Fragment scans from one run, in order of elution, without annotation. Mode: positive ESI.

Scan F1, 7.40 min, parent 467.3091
85.102:83 89.061:257 95.086:47 117.093:70 133.084:161 188.074:46 221.138:97 265.176:48 276.158:75 305.970:45 351.199:87 456.322:56 465.311:51 467.310:999

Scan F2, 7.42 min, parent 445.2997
99.117:89 121.091:91 133.085:491 139.151:86 142.095:99 155.097:99 173.090:115 177.114:360 188.100:97 329.683:94 337.762:97 340.229:99 443.328:183 445.298:999

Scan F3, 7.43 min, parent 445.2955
102.071:49 133.082:46 149.095:84 165.089:78 177.166:49 191.175:58 291.222:56 308.160:56 336.319:55 385.343:48 434.833:49 435.301:61 443.320:56 445.295:999

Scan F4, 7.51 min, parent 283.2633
85.033:103 111.083:61 111.120:103 119.084:68 127.149:110 149.130:110 181.052:107 229.920:81 231.891:120 242.247:120 242.290:213 265.221:107 281.280:58 283.265:999

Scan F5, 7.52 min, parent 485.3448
93.067:33 121.107:33 247.144:31 247.240:57 264.268:112 265.271:93 282.278:61 366.298:102 367.297:44 426.321:308 482.377:55 482.408:46 483.319:32 485.347:999

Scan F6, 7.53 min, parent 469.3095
83.076:44 120.094:56 133.085:56 159.079:48 214.147:56 239.129:42 239.168:58 289.289:50 313.200:46 344.316:68 463.289:50 466.291:60 467.544:44 469.314:999

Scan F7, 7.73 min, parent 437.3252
98.984:665 100.121:55 116.997:44 137.127:29 193.012:37 270.318:40 308.289:37 315.802:39 317.257:46 379.175:33 417.329:33 419.329:47 435.266:40 437.322:999

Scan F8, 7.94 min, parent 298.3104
133.024:47 143.123:24 180.112:25 208.217:21 215.153:38 225.132:45 238.234:21 256.263:230 257.261:42 262.259:30 275.272:48 283.026:37 296.280:30 298.312:999

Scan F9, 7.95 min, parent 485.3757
89.057:71 99.085:134 115.111:125 150.128:76 173.150:164 181.157:68 204.918:68 284.953:71 377.218:103 476.345:56 477.662:76 478.531:73 483.403:73 485.378:999

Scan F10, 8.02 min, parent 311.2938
88.081:51 97.100:42 109.102:37 121.104:40 128.114:45 209.112:32 233.193:24 277.212:40 282.252:22 293.198:22 311.297:999

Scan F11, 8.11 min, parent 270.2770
82.946:32 85.102:42 86.108:45 86.867:34 97.098:106 111.107:46 140.141:38 147.076:32 230.140:32 252.270:58 270.276:999

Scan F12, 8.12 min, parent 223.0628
119.054:188 130.072:180 132.960:197 155.977:197 156.978:229 157.952:213 178.124:213 193.966:213 200.969:213 205.203:246 207.032:999 209.012:802 213.001:197 223.066:811

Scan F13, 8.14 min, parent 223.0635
137.969:144 159.947:214 164.982:128 165.088:134 177.958:118 190.999:139 194.983:139 196.975:139 200.933:176 200.971:609 207.033:272 209.008:556 210.005:251 223.066:999

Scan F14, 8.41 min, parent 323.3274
83.085:70 223.067:98 242.251:67 284.251:47 284.297:999 307.140:47 307.271:47

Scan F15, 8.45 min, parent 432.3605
90.977:67 98.984:999 116.991:79 135.118:94 147.023:82 149.137:82 196.971:97 213.007:91 350.212:85 393.194:91 429.282:127 430.233:73 430.279:109 432.361:324

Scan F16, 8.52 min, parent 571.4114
81.031:169 87.045:62 115.112:318 116.073:62 117.088:91 173.152:72 185.130:113 214.154:220 231.193:196 233.172:126 272.699:68 388.278:72 569.403:999 571.417:111

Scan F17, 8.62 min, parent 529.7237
89.060:122 99.081:118 115.077:75 117.090:999 118.093:56 137.103:63 146.111:148 175.131:530 233.173:198 259.139:56 262.122:57 291.215:160 292.219:77 527.434:55

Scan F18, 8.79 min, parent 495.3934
98.984:999 116.994:92 133.086:63 155.013:64 267.173:170 435.363:145 436.366:71 437.365:44 457.338:87

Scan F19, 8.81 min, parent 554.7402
81.031:235 87.046:98 99.080:95 117.091:999 124.082:105 146.113:95 157.102:192 166.129:135 175.133:257 186.125:252 215.140:120 233.175:264 244.164:184 313.200:91

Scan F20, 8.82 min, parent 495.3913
95.089:42 98.985:999 116.997:77 267.177:152 268.172:43 435.359:241 436.351:46 457.337:110

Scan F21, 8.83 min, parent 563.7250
81.033:380 87.044:245 117.091:999 175.134:348 186.125:178 233.173:251 244.168:275 282.278:324 289.197:181 310.311:339 327.338:166 429.292:169 560.379:210 561.328:365

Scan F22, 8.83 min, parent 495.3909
98.984:999 116.995:82 175.142:44 267.173:215 435.362:136 436.355:49 457.343:67

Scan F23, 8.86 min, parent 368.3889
117.091:122 132.087:57 140.103:72 183.192:53 184.176:48 200.206:86 228.225:50 256.267:72 269.188:103 284.294:45 344.830:55 349.320:55 355.075:88 368.392:999

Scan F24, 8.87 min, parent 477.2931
98.984:999 116.994:134 267.171:118 435.357:185 436.361:59

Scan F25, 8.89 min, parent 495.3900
98.984:999 99.082:47 116.994:149 267.172:220 435.357:215 436.392:52

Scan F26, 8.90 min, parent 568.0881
117.091:467 133.083:123 146.112:220 157.115:133 175.131:539 186.124:138 282.284:578 283.283:206 291.216:126 299.308:307 310.310:394 327.340:314 565.566:999 566.568:505

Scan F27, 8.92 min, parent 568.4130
117.091:350 118.093:122 175.130:327 176.146:95 233.173:101 281.295:167 282.280:476 283.280:97 299.303:120 309.351:104 310.309:999 313.253:95 565.569:415 566.573:413

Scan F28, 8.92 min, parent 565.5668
117.090:475 133.087:129 137.106:116 175.133:419 186.126:143 282.278:879 283.277:272 291.214:134 309.325:190 310.272:140 310.312:999 562.315:138 563.376:158 565.571:711

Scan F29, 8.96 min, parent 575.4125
81.031:145 87.045:137 115.075:114 117.090:999 146.112:155 175.133:783 176.137:134 186.123:519 204.155:119 215.145:299 233.173:448 244.166:362 573.354:147 575.411:329

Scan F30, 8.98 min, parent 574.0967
81.032:313 99.081:356 115.075:244 117.090:999 137.108:242 146.110:244 166.124:183 175.132:985 186.121:240 215.145:396 233.174:477 487.318:150 514.344:140 572.042:176

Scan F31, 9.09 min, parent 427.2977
87.049:999 109.101:624 165.092:774 165.124:774 177.087:649 203.107:525 215.147:549 257.065:924 287.078:874 301.090:774 317.159:600 324.343:425 347.160:500

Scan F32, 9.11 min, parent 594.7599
81.031:341 87.042:256 117.090:996 174.988:194 175.136:999 186.122:419 215.142:205 233.179:290 273.195:239 273.247:198 291.216:467 310.310:672 327.334:194 487.323:208

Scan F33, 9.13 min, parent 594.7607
81.032:193 115.076:194 117.090:999 175.133:500 176.138:164 186.123:279 204.152:156 215.147:243 233.173:429 234.176:121 310.308:397 327.335:92 331.225:89 338.344:91

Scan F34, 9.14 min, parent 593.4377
81.033:465 99.080:129 115.076:278 117.091:999 175.133:623 176.139:140 186.125:484 233.173:670 234.177:187 244.165:320 291.217:276 310.309:134 389.249:176 590.410:146

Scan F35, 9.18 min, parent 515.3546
84.043:312 98.984:547 111.870:94 115.973:114 116.993:107 228.236:94 233.174:117 244.223:98 267.170:319 431.369:111 435.360:364 457.336:88 512.502:94 515.356:999

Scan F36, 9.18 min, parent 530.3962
164.082:160 165.091:564 166.095:77 430.378:999 431.385:319 432.387:77 530.392:54

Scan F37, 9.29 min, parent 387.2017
193.103:60 230.059:81 250.076:67 257.099:69 273.967:60 283.146:62 283.264:65 295.195:58 328.182:67 371.087:55 385.223:58 385.258:275 385.288:176 387.197:999

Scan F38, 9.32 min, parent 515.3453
84.046:439 98.945:133 98.984:999 160.087:196 255.206:144 267.168:399 285.198:144 389.236:144 415.413:162 457.337:173 460.406:167 471.279:139 472.090:173 513.390:156

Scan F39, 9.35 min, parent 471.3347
128.972:60 169.088:77 179.145:60 184.108:74 239.148:68 241.163:60 268.156:60 387.157:63 451.414:68 468.266:57 468.325:154 469.308:140 469.387:94 471.329:999

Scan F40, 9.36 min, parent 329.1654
77.008:999 98.983:436 177.085:769 177.113:794 260.836:563 283.147:461 310.319:666

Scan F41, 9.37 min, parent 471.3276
98.984:159 135.104:78 137.105:66 175.154:53 215.180:63 261.263:61 283.176:111 299.203:53 322.306:68 339.249:66 423.013:63 435.371:71 468.319:93 471.327:999

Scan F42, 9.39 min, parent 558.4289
87.043:193 98.979:141 124.046:119 124.087:999 125.075:126 139.091:119 145.082:141 234.187:182 280.261:108 282.281:193 431.248:137 431.355:108 524.132:141 556.383:189

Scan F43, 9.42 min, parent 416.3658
80.948:85 99.044:95 119.083:266 133.064:89 135.077:85 140.082:102 150.071:215 151.073:426 164.076:85 177.100:109 191.096:126 204.067:126 323.275:140 416.363:999

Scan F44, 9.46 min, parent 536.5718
125.131:93 163.078:79 198.909:194 213.133:82 236.983:79 282.281:999 283.284:199 299.304:259 369.259:82 373.108:101 384.814:93 533.318:175 533.367:104 536.573:303

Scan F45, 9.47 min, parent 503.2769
242.302:462 248.981:596 252.240:552 294.791:388 413.377:492 416.077:373 457.276:656 458.282:462 483.056:373 500.363:566 500.505:403 501.283:418 501.334:835 501.371:999

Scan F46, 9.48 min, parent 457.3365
165.091:61 168.982:66 177.098:63 217.150:83 232.215:68 244.175:92 289.145:78 311.187:61 348.326:58 411.191:97 411.269:97 454.515:63 455.323:78 457.336:999

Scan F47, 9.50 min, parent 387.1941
112.084:39 189.129:46 198.084:44 201.163:48 247.008:46 283.150:82 333.320:46 341.194:84 352.271:42 385.210:62 385.255:194 385.296:81 385.325:68 387.198:999

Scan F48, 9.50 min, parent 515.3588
84.045:320 87.040:62 98.985:567 100.989:76 257.258:114 267.177:79 363.150:81 435.362:122 512.380:69 513.315:83 513.372:138 513.462:60 513.504:76 515.356:999

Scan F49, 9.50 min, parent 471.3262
81.070:73 110.103:84 123.114:82 124.086:73 145.095:45 175.146:70 205.081:65 299.059:65 315.189:70 363.179:56 409.218:59 469.241:59 471.330:999

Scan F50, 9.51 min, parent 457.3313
100.992:529 115.074:548 119.093:509 147.045:646 193.076:627 237.148:490 240.094:509 289.149:666 326.940:509 359.204:548 387.446:568 439.333:999 455.240:666 455.322:588

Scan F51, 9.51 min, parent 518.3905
84.044:999 98.984:618 116.997:184 122.073:147 122.102:94 149.043:180 190.900:224 201.079:134 299.126:107 435.368:147 436.355:134 515.295:134 515.352:839 516.357:277

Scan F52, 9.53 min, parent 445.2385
250.042:46 308.198:48 386.261:40 399.184:25 399.229:42 400.239:45 403.196:28 428.351:28 443.248:71 443.308:152 443.338:320 445.240:999

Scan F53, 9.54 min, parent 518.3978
84.045:611 85.048:145 98.984:604 222.082:67 239.115:71 267.170:147 268.176:62 347.148:76 354.237:67 435.359:226 469.308:102 479.332:136 515.353:999 516.355:221

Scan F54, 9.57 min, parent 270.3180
99.113:828 143.084:457 182.087:571 184.888:571 211.144:799 217.782:999 226.185:571 230.246:600

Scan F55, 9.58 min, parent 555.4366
98.982:124 118.089:124 124.086:560 235.152:95 243.167:134 259.284:105 282.277:270 302.825:102 355.072:127 421.345:99 473.356:115 553.279:178 553.356:146 555.432:999

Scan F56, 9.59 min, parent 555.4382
124.087:643 133.085:99 135.118:67 157.051:69 208.908:73 282.271:82 327.208:125 403.250:80 509.414:86 537.502:84 552.519:112 553.366:155 553.845:101 555.435:999

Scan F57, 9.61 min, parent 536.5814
85.097:28 102.129:30 128.064:33 198.911:117 281.298:92 282.276:209 283.278:44 284.298:101 299.301:95 313.197:28 505.499:33 509.399:31 534.461:34 536.575:999

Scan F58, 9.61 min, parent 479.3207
87.046:81 98.983:999 116.994:88 267.171:295 435.363:93 436.361:101 477.307:41 479.326:417

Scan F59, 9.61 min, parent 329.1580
95.017:78 173.105:95 174.905:89 184.099:55 215.078:109 284.799:133 293.211:65 323.876:92 329.159:999

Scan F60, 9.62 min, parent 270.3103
85.101:620 169.969:826 172.876:654 227.067:999

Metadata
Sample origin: Homo sapiens
MS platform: maXis
Study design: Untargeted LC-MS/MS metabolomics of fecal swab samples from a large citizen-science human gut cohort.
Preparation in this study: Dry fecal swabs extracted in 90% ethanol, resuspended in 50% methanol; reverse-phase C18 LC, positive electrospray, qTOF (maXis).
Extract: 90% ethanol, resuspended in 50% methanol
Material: feces
Clinical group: unhealthy (not otherwise specified)
Data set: AmericanGut3K dataset
